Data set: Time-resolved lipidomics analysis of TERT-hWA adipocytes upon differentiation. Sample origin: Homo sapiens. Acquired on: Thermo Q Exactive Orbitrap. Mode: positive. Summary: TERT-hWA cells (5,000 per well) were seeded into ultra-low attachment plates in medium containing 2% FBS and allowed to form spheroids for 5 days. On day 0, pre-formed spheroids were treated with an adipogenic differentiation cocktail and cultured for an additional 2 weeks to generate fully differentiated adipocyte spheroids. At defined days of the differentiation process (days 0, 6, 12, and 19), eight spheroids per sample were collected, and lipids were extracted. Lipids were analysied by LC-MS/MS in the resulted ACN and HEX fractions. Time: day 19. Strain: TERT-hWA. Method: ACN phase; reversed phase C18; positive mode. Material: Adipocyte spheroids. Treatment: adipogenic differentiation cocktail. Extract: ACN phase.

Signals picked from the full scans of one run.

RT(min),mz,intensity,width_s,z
4.57,373.070,3.5e4,211,-
4.57,332.916,2.4e4,11,-
4.62,552.403,1.1e5,13,-
4.62,425.306,8.3e4,21,-
4.62,550.388,7.5e4,16,-
4.62,492.885,4.6e4,225,-
4.62,399.266,3.1e4,13,-
4.62,314.233,2.9e4,13,-
4.62,284.222,2.8e4,19,-
4.62,314.306,2.8e4,43,-
4.67,392.374,1.9e5,21,1
4.67,546.354,1.8e5,16,1
4.67,347.316,1.1e5,13,-
4.67,407.333,4.8e4,78,-
4.67,623.805,4.1e4,13,-
4.71,252.181,2.5e4,27,-
4.75,353.267,7.0e4,11,-
4.75,643.486,5.3e4,13,-
4.75,560.872,3.3e4,59,-
4.75,251.164,3.1e4,40,-
4.75,285.131,2.7e4,21,-
4.75,344.207,2.4e4,35,-
4.80,429.406,1.7e5,83,-
4.80,389.209,1.5e5,11,-
4.80,386.327,1.1e5,11,-
4.80,325.272,7.9e4,16,-
4.80,336.239,4.4e4,64,-
4.80,480.390,3.5e4,42,-
4.84,348.348,1.7e5,40,1
4.84,303.290,1.6e5,19,-
4.84,563.070,1.2e5,11,3
4.84,360.851,5.0e4,415,-
4.84,484.801,4.9e4,433,-
4.84,776.807,3.5e4,113,-
4.84,331.203,3.1e4,21,-
4.84,272.945,2.9e4,48,-
4.84,593.945,2.8e4,19,-
4.89,548.394,1.7e5,11,3
4.89,353.248,1.6e5,11,-
4.93,791.561,1.8e5,11,2
